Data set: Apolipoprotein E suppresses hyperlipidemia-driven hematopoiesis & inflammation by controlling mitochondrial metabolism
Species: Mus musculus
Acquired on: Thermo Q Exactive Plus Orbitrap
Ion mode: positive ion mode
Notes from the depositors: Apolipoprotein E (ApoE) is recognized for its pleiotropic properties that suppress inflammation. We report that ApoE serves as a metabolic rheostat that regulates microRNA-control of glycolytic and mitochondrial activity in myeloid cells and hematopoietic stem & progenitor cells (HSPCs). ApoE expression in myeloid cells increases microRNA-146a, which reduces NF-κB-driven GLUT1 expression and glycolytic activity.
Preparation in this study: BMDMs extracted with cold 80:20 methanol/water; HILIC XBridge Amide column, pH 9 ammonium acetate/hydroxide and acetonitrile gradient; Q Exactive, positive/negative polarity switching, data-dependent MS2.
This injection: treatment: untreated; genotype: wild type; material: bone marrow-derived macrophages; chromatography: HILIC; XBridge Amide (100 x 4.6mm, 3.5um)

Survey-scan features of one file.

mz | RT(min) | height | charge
148.0966 | 8.37 | 8.2e5 | -
162.0500 | 8.37 | 6.2e5 | -
205.1210 | 8.37 | 6.0e5 | -
171.1489 | 8.37 | 5.3e5 | -
60.0558 | 8.37 | 4.6e5 | -
182.0726 | 8.37 | 4.3e5 | -
147.0439 | 8.37 | 3.9e5 | -
200.9966 | 8.37 | 3.6e5 | -
74.0600 | 8.37 | 3.3e5 | -
182.0877 | 8.37 | 3.2e5 | -
106.0861 | 8.37 | 3.0e5 | -
404.2059 | 8.37 | 2.8e5 | -
85.0277 | 8.37 | 2.7e5 | -
182.0918 | 8.37 | 1.8e5 | -
219.0264 | 8.37 | 1.7e5 | -
180.0866 | 8.37 | 1.3e5 | -
208.1540 | 8.37 | 1.2e5 | -
199.1802 | 8.37 | 1.1e5 | -
409.1822 | 8.37 | 9.0e4 | -
182.1688 | 8.37 | 8.7e4 | -
193.1432 | 8.37 | 8.4e4 | -
226.1046 | 8.40 | 1.5e6 | -
98.9186 | 8.40 | 6.9e5 | -
229.1542 | 8.40 | 5.9e5 | -
129.1384 | 8.40 | 5.2e5 | -
375.0976 | 8.40 | 3.8e5 | -
170.8540 | 8.40 | 2.4e5 | -
246.7838 | 8.40 | 2.1e5 | -
204.2249 | 8.40 | 2.0e5 | -
211.2729 | 8.40 | 1.9e5 | -
244.7865 | 8.40 | 1.6e5 | -
281.0893 | 8.42 | 8.0e5 | -
176.0106 | 8.42 | 6.5e5 | -
242.0186 | 8.42 | 5.1e5 | -
202.9690 | 8.42 | 3.9e5 | -
402.0971 | 8.42 | 2.8e5 | -
304.0610 | 8.42 | 2.8e5 | -
172.8513 | 8.42 | 2.0e5 | -
331.0602 | 8.42 | 1.8e5 | -
180.0222 | 8.42 | 1.7e5 | -
315.9507 | 8.42 | 1.5e5 | -
397.1128 | 8.45 | 1.0e6 | -
183.0052 | 8.45 | 8.8e5 | -
237.9786 | 8.45 | 7.5e5 | -
276.0007 | 8.45 | 7.5e5 | -
262.7580 | 8.45 | 4.4e5 | -
268.8310 | 8.45 | 4.3e5 | -
270.8282 | 8.45 | 4.0e5 | -
260.7605 | 8.45 | 3.9e5 | -
251.9563 | 8.45 | 2.9e5 | -
196.9521 | 8.45 | 2.8e5 | -
264.7550 | 8.45 | 2.1e5 | -
280.9491 | 8.45 | 2.0e5 | -
341.8621 | 8.45 | 1.9e5 | -
168.0436 | 8.45 | 1.7e5 | -
316.0107 | 8.48 | 1.2e6 | -
294.9289 | 8.48 | 8.3e5 | -
331.9250 | 8.48 | 6.8e5 | -
278.9512 | 8.48 | 5.9e5 | -
438.0320 | 8.48 | 5.3e5 | -
112.8912 | 8.48 | 5.2e5 | -
318.0081 | 8.48 | 5.0e5 | -
373.9774 | 8.48 | 3.6e5 | -
333.9224 | 8.48 | 3.1e5 | -
349.0324 | 8.48 | 2.8e5 | -
84.9112 | 8.48 | 2.5e5 | -
94.9295 | 8.48 | 2.5e5 | -
256.9821 | 8.48 | 2.4e5 | -
368.8612 | 8.48 | 1.8e5 | -
343.8596 | 8.48 | 1.7e5 | -
355.9692 | 8.51 | 1.2e6 | -
365.9068 | 8.51 | 7.6e5 | -
463.8836 | 8.51 | 4.9e5 | -
392.9056 | 8.51 | 4.6e5 | -
429.9018 | 8.51 | 3.1e5 | -
563.8576 | 8.51 | 2.9e5 | -
376.9287 | 8.51 | 2.8e5 | -
114.8883 | 8.51 | 2.8e5 | -
358.7370 | 8.51 | 2.1e5 | -
759.8103 | 8.51 | 1.9e5 | -
248.9535 | 8.51 | 1.2e5 | -
188.8253 | 8.53 | 1.8e6 | -
116.0706 | 8.53 | 1.8e6 | -
136.9456 | 8.53 | 1.8e6 | -
136.9357 | 8.53 | 1.6e6 | -
267.9302 | 8.53 | 1.6e6 | -
140.9362 | 8.53 | 1.4e6 | -
382.7815 | 8.53 | 1.4e6 | -
487.9284 | 8.53 | 1.3e6 | -
700.7552 | 8.53 | 1.1e6 | -
512.8736 | 8.53 | 9.6e5 | -
139.9145 | 8.53 | 9.4e5 | -
585.9048 | 8.53 | 9.1e5 | -
288.7999 | 8.53 | 8.6e5 | -
480.7587 | 8.53 | 8.4e5 | -
269.9277 | 8.53 | 7.8e5 | -
390.8520 | 8.53 | 7.5e5 | -
122.9244 | 8.53 | 7.4e5 | -
453.9460 | 8.53 | 7.2e5 | -
416.8945 | 8.53 | 7.2e5 | -
156.0784 | 8.53 | 6.7e5 | -
136.9471 | 8.53 | 6.6e5 | -
164.9349 | 8.53 | 6.0e5 | -
683.8807 | 8.53 | 6.0e5 | -
220.9013 | 8.53 | 5.5e5 | -
580.7328 | 8.53 | 5.3e5 | -
578.7353 | 8.53 | 5.2e5 | -
136.9982 | 8.53 | 5.1e5 | -
488.8293 | 8.53 | 5.0e5 | -
367.9043 | 8.53 | 4.9e5 | -
610.8493 | 8.53 | 4.9e5 | -
190.8228 | 8.53 | 4.8e5 | -
348.8884 | 8.53 | 4.7e5 | -
606.7757 | 8.53 | 4.7e5 | -
489.9264 | 8.53 | 4.7e5 | -
240.8828 | 8.53 | 4.5e5 | -
136.9574 | 8.53 | 4.4e5 | -
630.8203 | 8.53 | 4.4e5 | -
514.8716 | 8.53 | 4.1e5 | -
136.9296 | 8.53 | 4.0e5 | -
114.8972 | 8.53 | 4.0e5 | -
561.8602 | 8.53 | 4.0e5 | -
490.8266 | 8.53 | 3.7e5 | -
465.8813 | 8.53 | 3.6e5 | -
338.8595 | 8.53 | 3.5e5 | -
460.8809 | 8.53 | 3.4e5 | -
582.7308 | 8.53 | 3.4e5 | -
176.8751 | 8.53 | 3.2e5 | -
234.9327 | 8.53 | 3.2e5 | -
659.8363 | 8.53 | 3.1e5 | -
237.8916 | 8.53 | 3.1e5 | -
551.9234 | 8.53 | 3.1e5 | -
708.8252 | 8.53 | 3.0e5 | -
194.9454 | 8.53 | 2.9e5 | -
112.9009 | 8.53 | 2.9e5 | -
685.8792 | 8.53 | 2.6e5 | -
140.9423 | 8.53 | 2.5e5 | -
320.8761 | 8.53 | 2.4e5 | -
676.7106 | 8.53 | 2.4e5 | -
198.9593 | 8.53 | 2.2e5 | -
536.0089 | 8.53 | 2.2e5 | -
245.1146 | 8.53 | 2.2e5 | -
612.8473 | 8.53 | 2.1e5 | -
362.7318 | 8.53 | 2.0e5 | -
416.8548 | 8.53 | 2.0e5 | -
586.8053 | 8.53 | 2.0e5 | -
458.7110 | 8.53 | 2.0e5 | -
234.9362 | 8.53 | 1.9e5 | -
471.9543 | 8.53 | 1.9e5 | -
234.9576 | 8.53 | 1.9e5 | -
588.8030 | 8.53 | 1.8e5 | -
661.8339 | 8.53 | 1.8e5 | -
112.9093 | 8.53 | 1.8e5 | -
336.8894 | 8.56 | 1.8e6 | -
264.9275 | 8.56 | 1.5e6 | -
196.9611 | 8.56 | 1.4e6 | -
724.8000 | 8.56 | 1.2e6 | -
384.7789 | 8.56 | 1.2e6 | -
214.8677 | 8.56 | 9.5e5 | -
482.7560 | 8.56 | 8.8e5 | -
410.8214 | 8.56 | 8.4e5 | -
318.8781 | 8.56 | 8.2e5 | -
726.7983 | 8.56 | 8.1e5 | -
362.9041 | 8.56 | 8.0e5 | -
434.8663 | 8.56 | 7.9e5 | -
702.7534 | 8.56 | 7.3e5 | -
508.7986 | 8.56 | 7.1e5 | -
822.7766 | 8.56 | 6.5e5 | -
532.8440 | 8.56 | 6.1e5 | -
798.7319 | 8.56 | 5.5e5 | -
136.9970 | 8.56 | 4.9e5 | -
386.7765 | 8.56 | 4.8e5 | -
800.7298 | 8.56 | 4.7e5 | -
824.7747 | 8.56 | 4.1e5 | -
136.9318 | 8.56 | 4.1e5 | -
250.9117 | 8.56 | 4.1e5 | -
121.0162 | 8.56 | 3.6e5 | -
154.9329 | 8.56 | 3.3e5 | -
587.9034 | 8.56 | 3.3e5 | -
704.7510 | 8.56 | 3.3e5 | -
77.9263 | 8.56 | 3.2e5 | -
314.8425 | 8.56 | 3.1e5 | -
242.8804 | 8.56 | 2.9e5 | -
484.7535 | 8.56 | 2.9e5 | -
118.1224 | 8.56 | 2.8e5 | -
360.7346 | 8.56 | 2.7e5 | -
80.9867 | 8.56 | 2.7e5 | -
678.7076 | 8.56 | 2.5e5 | -
446.8653 | 8.56 | 1.9e5 | -
192.9662 | 8.56 | 1.8e5 | -
340.8571 | 8.56 | 1.8e5 | -
490.8828 | 8.56 | 1.8e5 | -
141.9126 | 8.56 | 1.7e5 | -
206.9819 | 8.56 | 1.7e5 | -
222.8996 | 8.56 | 1.6e5 | -
558.8569 | 8.56 | 1.5e5 | -
210.0117 | 8.56 | 1.0e5 | -
234.9046 | 8.59 | 1.0e6 | -
208.0134 | 8.59 | 8.7e5 | -
114.8889 | 8.59 | 3.3e5 | -
